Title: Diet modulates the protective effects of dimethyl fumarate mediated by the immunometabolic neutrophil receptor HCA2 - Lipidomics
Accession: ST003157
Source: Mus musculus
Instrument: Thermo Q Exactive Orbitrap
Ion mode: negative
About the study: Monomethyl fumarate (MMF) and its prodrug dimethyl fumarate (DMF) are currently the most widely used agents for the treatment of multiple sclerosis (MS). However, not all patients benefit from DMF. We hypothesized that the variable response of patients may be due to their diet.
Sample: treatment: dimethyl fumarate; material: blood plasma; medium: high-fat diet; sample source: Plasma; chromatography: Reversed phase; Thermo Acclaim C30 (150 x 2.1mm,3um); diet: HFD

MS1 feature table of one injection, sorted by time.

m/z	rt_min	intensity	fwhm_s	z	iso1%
886.658	15.78	6.7e5	17	1	55
939.684	15.78	2.1e5	21	1	54
1036.757	15.78	1.9e5	11	1	63
752.563	15.78	1.8e5	12	1	47
1007.671	15.78	1.2e5	31	1	61
954.646	15.78	1.1e5	15	1	55
773.656	15.78	1.1e5	15	1	47
811.671	15.78	1.0e5	18	-	-
970.732	15.78	9.6e4	10	1	66
726.548	15.78	9.2e4	10	1	58
990.751	15.78	8.8e4	8	1	55
969.654	15.78	8.5e4	14	1	43
591.586	15.78	6.4e4	10	-	-
1022.634	15.78	6.2e4	15	1	58
1039.725	15.78	5.8e4	10	1	64
944.718	15.78	5.3e4	10	-	-
1037.641	15.78	5.2e4	14	-	-
1104.744	15.78	4.9e4	9	1	58
1105.626	15.78	4.7e4	11	-	-
627.562	15.78	4.3e4	10	-	-
885.714	15.78	3.9e4	14	-	-
888.614	15.78	3.7e4	10	-	-
826.637	15.78	3.7e4	15	-	-
854.677	15.81	7.3e5	11	1	58
782.611	15.81	4.0e5	14	1	51
808.671	15.81	2.9e5	11	1	57
678.608	15.81	2.7e5	9	1	47
632.601	15.81	1.8e5	9	1	44
901.666	15.81	1.4e5	15	1	43
695.598	15.81	1.1e5	9	1	39
892.647	15.81	1.0e5	18	1	61
744.595	15.81	9.4e4	14	1	46
922.660	15.81	9.1e4	9	1	51
668.579	15.81	8.3e4	9	-	-
850.599	15.81	7.6e4	14	1	50
692.622	15.81	5.7e4	19	-	-
646.618	15.81	4.3e4	16	-	-
646.858	15.81	4.1e4	20	-	-
918.589	15.81	4.0e4	9	-	-
714.846	15.81	3.6e4	31	-	-
812.667	15.84	2.0e5	14	1	49
791.603	15.84	3.7e4	18	-	-
938.689	15.84	3.6e4	32	-	-
510.882	15.84	3.3e4	19	-	-
856.626	15.88	1.3e5	12	1	53
884.604	15.88	5.4e4	8	-	-
674.589	15.90	5.1e5	10	1	47
701.608	15.90	4.5e5	12	1	44
816.616	15.90	2.9e5	14	1	49
752.604	15.90	7.4e4	10	-	-
918.665	15.90	4.8e4	16	-	-
806.878	15.90	3.7e4	38	-	-
790.600	15.94	8.0e4	23	-	-
882.663	15.94	7.4e4	21	-	-
884.675	15.94	4.2e4	14	-	-
890.697	15.98	6.2e5	11	1	51
1059.597	15.98	2.5e5	16	1	60
843.679	15.98	1.8e5	11	-	-
958.686	15.98	1.7e5	11	1	51
945.690	15.98	1.5e5	14	1	89
796.668	15.98	1.4e5	11	-	-
1005.624	15.98	1.4e5	16	1	63
728.646	15.98	1.0e5	11	-	-
817.679	15.98	8.3e4	13	1	66
1013.678	15.98	7.7e4	14	1	80
932.796	15.98	7.4e4	11	-	-
1081.667	15.98	5.4e4	14	-	-
1467.520	15.98	5.2e4	15	-	-
853.642	15.98	4.7e4	13	-	-
1149.651	15.98	4.2e4	13	-	-
1185.547	15.98	3.9e4	12	-	-
1217.637	15.98	3.9e4	11	-	-
862.597	15.98	3.6e4	9	-	-
1393.561	15.98	3.2e4	24	-	-
1253.602	16.02	6.1e5	18	1	54
1321.590	16.02	4.6e5	18	1	62
652.590	16.02	4.0e5	12	1	51
1389.577	16.02	3.3e5	18	1	62
835.650	16.02	3.2e5	12	1	43
927.681	16.02	3.1e5	16	1	40
1646.354	16.02	2.8e5	11	1	122
1714.341	16.02	2.7e5	11	1	103
1782.327	16.02	2.5e5	11	1	103
606.584	16.02	2.4e5	11	1	45
1457.566	16.02	2.4e5	18	1	75
1918.301	16.02	2.3e5	11	1	85
1063.655	16.02	2.2e5	17	1	46
903.638	16.02	2.2e5	13	1	57
794.608	16.02	2.2e5	13	1	41
971.625	16.02	2.2e5	13	1	46
995.668	16.02	2.1e5	16	1	50
1850.312	16.02	2.1e5	11	1	129
1199.632	16.02	2.0e5	15	1	62
1131.643	16.02	2.0e5	17	1	54
868.690	16.02	1.9e5	11	1	50
1039.613	16.02	1.9e5	17	1	56
1107.600	16.02	1.9e5	15	1	61
830.674	16.02	1.9e5	9	-	-
896.677	16.02	1.9e5	25	1	66
1066.628	16.02	1.7e5	13	1	40
1986.289	16.02	1.7e5	11	1	117
1525.554	16.02	1.6e5	20	1	65
862.668	16.02	1.5e5	18	1	62
1175.586	16.02	1.5e5	15	1	71
1335.607	16.02	1.4e5	18	1	61
1267.619	16.02	1.4e5	18	1	73
920.678	16.02	1.4e5	27	-	-
1134.617	16.02	1.2e5	17	1	55
930.655	16.02	1.2e5	15	1	40
998.643	16.02	1.2e5	17	1	71
1243.574	16.02	1.2e5	18	1	64
2054.273	16.02	1.2e5	11	1	109
1221.822	16.02	1.2e5	9	1	85
889.706	16.02	1.1e5	17	-	-
784.669	16.02	1.1e5	9	-	-
1202.605	16.02	1.0e5	17	1	63
1379.549	16.02	1.0e5	16	1	54
796.625	16.02	9.9e4	11	-	-
1270.590	16.02	9.8e4	18	1	52
2122.264	16.02	9.4e4	11	1	148
1539.570	16.02	9.3e4	18	1	40
1311.561	16.02	9.3e4	20	1	63
1593.541	16.02	9.2e4	18	1	71
1471.584	16.02	9.1e4	20	1	64
880.667	16.02	9.1e4	11	-	-
1026.675	16.02	8.9e4	13	-	-
669.580	16.02	8.8e4	14	1	42
2190.251	16.02	8.1e4	11	1	123
1093.666	16.02	7.8e4	13	1	69
1399.533	16.02	7.8e4	17	-	-
1025.679	16.02	7.6e4	15	-	-
1474.559	16.02	7.1e4	9	-	-
994.732	16.02	7.1e4	11	-	-
776.562	16.02	7.1e4	11	-	-
1607.556	16.02	6.8e4	18	-	-
975.638	16.02	6.6e4	12	-	-
1447.538	16.02	6.6e4	18	1	62
786.601	16.02	6.6e4	11	-	-
1338.580	16.02	6.5e4	20	1	74
1043.623	16.02	6.3e4	13	1	54
1111.608	16.02	6.1e4	15	1	59
642.562	16.02	6.1e4	14	-	-
840.615	16.02	5.6e4	11	-	-
1406.566	16.02	5.6e4	23	-	-
1179.599	16.02	5.6e4	15	-	-
1315.567	16.02	5.4e4	11	-	-
2259.239	16.02	5.3e4	9	-	-
1229.639	16.02	5.2e4	16	1	92
2001.298	16.02	4.9e4	9	-	-
1297.626	16.02	4.9e4	18	1	92
1285.540	16.02	4.7e4	23	1	68
1515.527	16.02	4.4e4	25	-	-
378.154	16.02	4.4e4	58	-	-
2205.257	16.02	4.1e4	12	-	-
1247.582	16.02	3.9e4	13	-	-
1058.596	16.02	3.7e4	15	-	-
1365.612	16.02	3.6e4	16	-	-
1675.542	16.02	3.6e4	13	-	-
1384.558	16.02	3.3e4	16	-	-
991.609	16.06	4.4e5	16	1	51
1195.571	16.06	1.7e5	17	1	58
1263.559	16.06	1.5e5	16	1	59
728.561	16.06	1.3e5	9	-	-
1403.595	16.06	1.1e5	20	1	80
1331.546	16.06	8.7e4	15	1	61
1141.595	16.06	6.9e4	13	1	60
957.690	16.06	6.4e4	13	-	-
1345.560	16.06	6.1e4	13	1	62
936.675	16.06	5.9e4	12	1	53
1209.588	16.06	5.7e4	13	1	65
1217.552	16.06	5.6e4	25	1	54
822.686	16.06	5.2e4	9	-	-
486.850	16.06	4.9e4	71	-	-
1073.612	16.06	4.8e4	13	-	-
1277.574	16.06	4.6e4	16	1	81
677.402	16.06	4.5e4	65	-	-
636.596	16.06	4.3e4	9	-	-
946.735	16.06	4.2e4	7	-	-
1127.585	16.09	2.3e5	16	1	63
866.631	16.09	2.3e5	15	1	56
1013.593	16.09	1.5e5	25	1	64
1149.566	16.09	9.0e4	21	1	43
648.367	16.09	7.6e4	109	-	-
1161.653	16.09	6.9e4	15	-	-
694.636	16.09	4.1e4	16	-	-
1413.547	16.09	3.9e4	16	-	-
1400.537	16.11	4.5e4	21	-	-
326.904	16.11	4.1e4	60	-	-
498.786	16.11	3.5e4	60	-	-
672.412	16.11	3.4e4	21	-	-
541.464	16.14	6.8e4	15	1	48
921.681	16.14	6.6e4	23	-	-
858.639	16.14	6.4e4	13	-	-
316.948	16.16	5.3e4	86	-	-
1661.529	16.16	4.5e4	20	-	-
452.924	16.19	8.0e4	84	-	-
668.623	16.19	5.5e4	13	-	-
876.614	16.21	4.6e5	11	1	51
944.602	16.21	2.2e5	11	1	67
1012.590	16.21	1.5e5	11	-	-
